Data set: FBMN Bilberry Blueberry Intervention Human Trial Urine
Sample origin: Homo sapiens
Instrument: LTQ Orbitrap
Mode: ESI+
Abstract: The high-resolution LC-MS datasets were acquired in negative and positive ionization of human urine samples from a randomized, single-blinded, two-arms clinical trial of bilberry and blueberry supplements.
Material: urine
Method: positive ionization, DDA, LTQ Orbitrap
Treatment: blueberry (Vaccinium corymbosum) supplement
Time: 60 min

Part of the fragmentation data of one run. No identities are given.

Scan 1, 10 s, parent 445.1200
strong (>30%): 429.0878
medium (5-30%): 127.9292 127.9818 143.0361 191.0303 191.0580 191.0916 191.1463 191.2049 191.7698 262.8196 307.6847 341.0178 343.2728

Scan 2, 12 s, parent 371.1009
strong (>30%): 355.0687
medium (5-30%): 127.8965 127.9370 127.9841 143.0271 173.0621 191.0492 191.0857 191.1647 191.1845 191.2013 262.8216 343.2786 353.1879

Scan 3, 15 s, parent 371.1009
strong (>30%): 355.0689
medium (5-30%): 127.8852 127.8985 127.9087 127.9408 128.0255 143.0224 191.0355 191.0564 191.0961 191.1364 191.1960 262.8118 343.2620

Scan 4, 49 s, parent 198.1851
strong (>30%): 84.9593 170.9448
medium (5-30%): 154.9500 188.9552
weak (<5%): 114.9551

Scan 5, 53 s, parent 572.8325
strong (>30%): 458.8550
medium (5-30%): 191.0133 191.7697 304.8922 442.8761 467.2260 476.8639 504.8674
weak (<5%): 191.0292 191.1210 262.8154 343.2684 474.9488

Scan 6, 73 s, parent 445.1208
strong (>30%): 429.0882
medium (5-30%): 127.9009 127.9119 127.9339 127.9776 143.0329 191.0715 191.1039 191.1534 191.1791 191.2118 262.8103 315.9672 343.2636

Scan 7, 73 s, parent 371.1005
strong (>30%): 355.0692
medium (5-30%): 127.9359 127.9823 127.9872 143.0295 191.0518 191.0715 191.1070 191.1525 191.1776 191.2222 199.7991 262.8080 343.2604

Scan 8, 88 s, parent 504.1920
strong (>30%): 389.1296
medium (5-30%): 127.8894 127.9514 128.0069 143.0287 191.0146 191.0291 191.1947 262.8098 307.6677 343.2599 371.1177 467.2125 486.1825

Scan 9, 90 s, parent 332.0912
strong (>30%): 314.0800
medium (5-30%): 191.1199
weak (<5%): 143.0298 191.1657 262.8128

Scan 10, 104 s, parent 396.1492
strong (>30%): 378.1384
medium (5-30%): 127.8874 127.8999 128.0446 143.0291 151.0606 191.0376 191.1136 191.2296 220.1181 262.8183 283.1032 343.2733 360.1266

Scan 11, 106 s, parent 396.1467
strong (>30%): 151.0611 283.1026 378.1385
medium (5-30%): 127.9167 127.9350 127.9591 143.0294 191.0675 191.0971 191.1528 191.1965 191.2250 262.8111 343.2634

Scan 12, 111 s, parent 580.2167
strong (>30%): 434.1620
medium (5-30%): 156.9707 191.1120 191.1403 191.1701 191.1862 191.2392 262.8134 316.0978 341.3907 343.2613 467.2178 474.9272 572.0985

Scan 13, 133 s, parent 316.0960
strong (>30%): 203.0479
medium (5-30%): 127.8788 127.9514 191.0579 191.1375 213.0687
weak (<5%): 127.9183 191.0040 191.0803

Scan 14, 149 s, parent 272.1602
strong (>30%): 227.1021
medium (5-30%): 127.8913 127.9440 127.9860 143.0290 190.9563 190.9822 191.0107 191.0337 191.0861 191.1294 191.1516 191.2258 262.8150

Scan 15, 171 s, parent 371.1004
strong (>30%): 355.0691
medium (5-30%): 127.9245 127.9473 128.0562 143.0303 191.0998 191.1206 191.1480 191.1777 191.2349 199.7971 262.8114 307.6736 343.2644

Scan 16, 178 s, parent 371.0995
strong (>30%): 355.0689
medium (5-30%): 127.9078 127.9396 127.9773 128.0236 143.0272 191.0697 191.1077 191.1478 191.2403 195.0842 262.8092 307.6671 343.2614

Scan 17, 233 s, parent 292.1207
strong (>30%): 183.0800 215.1061 274.1432
medium (5-30%): 70.9210 127.9260 127.9560 128.0291 143.0277 191.0805 191.1493 191.2412 242.1172 262.8116 274.0914

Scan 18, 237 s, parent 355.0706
strong (>30%): 285.0090
medium (5-30%): 127.9143 127.9361 127.9820 191.0729 191.1080 191.1533 191.1807 199.7982 262.8068 266.9998 268.9771 311.0677 343.2557

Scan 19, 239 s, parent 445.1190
strong (>30%): 429.0878
medium (5-30%): 127.8895 127.9307 128.0266 143.0250 191.0583 191.0942 191.1400 191.1663 191.2068 199.8033 262.8022 341.0192 343.2498

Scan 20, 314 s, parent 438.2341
strong (>30%): 394.2441
medium (5-30%): 127.9472 127.9789 128.0096 143.0281 191.0476 191.1206 191.1390 191.1528 191.1760 191.2296 199.7980 262.8109 263.1502

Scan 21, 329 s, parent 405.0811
strong (>30%): 229.0490
medium (5-30%): 127.9361 127.9555 127.9950 128.0407 143.0300 191.0961 191.1314 191.1711 191.2405 262.8140 307.6720 316.0065 343.2678

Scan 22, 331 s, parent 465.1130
strong (>30%): 229.0489 405.0807
medium (5-30%): 127.9497 128.0041 143.0271 191.0973 191.1794 191.2030 262.8136
weak (<5%): 127.9299 191.1313 191.2202 199.8006 307.6687

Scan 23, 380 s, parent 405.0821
strong (>30%): 229.0491 363.1068
medium (5-30%): 127.8899 127.9613 143.0226 191.0202 191.0361 191.0704 191.0948 191.1515 191.1925 191.2201 262.8246 343.2797

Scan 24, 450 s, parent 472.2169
strong (>30%): 279.1588
medium (5-30%): 165.0905 261.1482 467.2293
weak (<5%): 191.7688

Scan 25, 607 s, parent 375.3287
strong (>30%): 313.2367
medium (5-30%): 211.2051 353.1530
weak (<5%): 127.9575 173.0451 191.1272 191.2102 343.2611

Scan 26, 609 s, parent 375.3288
strong (>30%): 313.2365
medium (5-30%): 191.1243 211.2052
weak (<5%): 127.9082 127.9324 127.9513 191.0910 191.1676 191.2349 199.8013

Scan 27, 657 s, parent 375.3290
strong (>30%): 313.2368
medium (5-30%): 127.9118 127.9724 127.9824 143.0375 191.0711 191.1429 191.1661 191.1819 191.7728 211.2052 262.8073 307.6869 343.2578

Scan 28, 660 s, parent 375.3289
strong (>30%): 313.2367
medium (5-30%): 127.9029 127.9454 127.9669 143.0354 191.0431 191.0576 191.1004 191.1293 191.2184 191.7689 211.2063 262.8245 343.2773

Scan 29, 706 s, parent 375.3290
strong (>30%): 313.2368
medium (5-30%): 127.8689 127.9008 127.9405 128.0267 143.0335 191.0090 191.0892 191.1223 191.2009 191.7677 211.2060 262.8182 343.2716

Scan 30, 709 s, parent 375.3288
strong (>30%): 313.2367
medium (5-30%): 127.8642 127.8791 127.9223 127.9354 143.0238 191.0037 191.0458 191.0854 191.1975 199.7974 211.2053 262.8163 343.2711
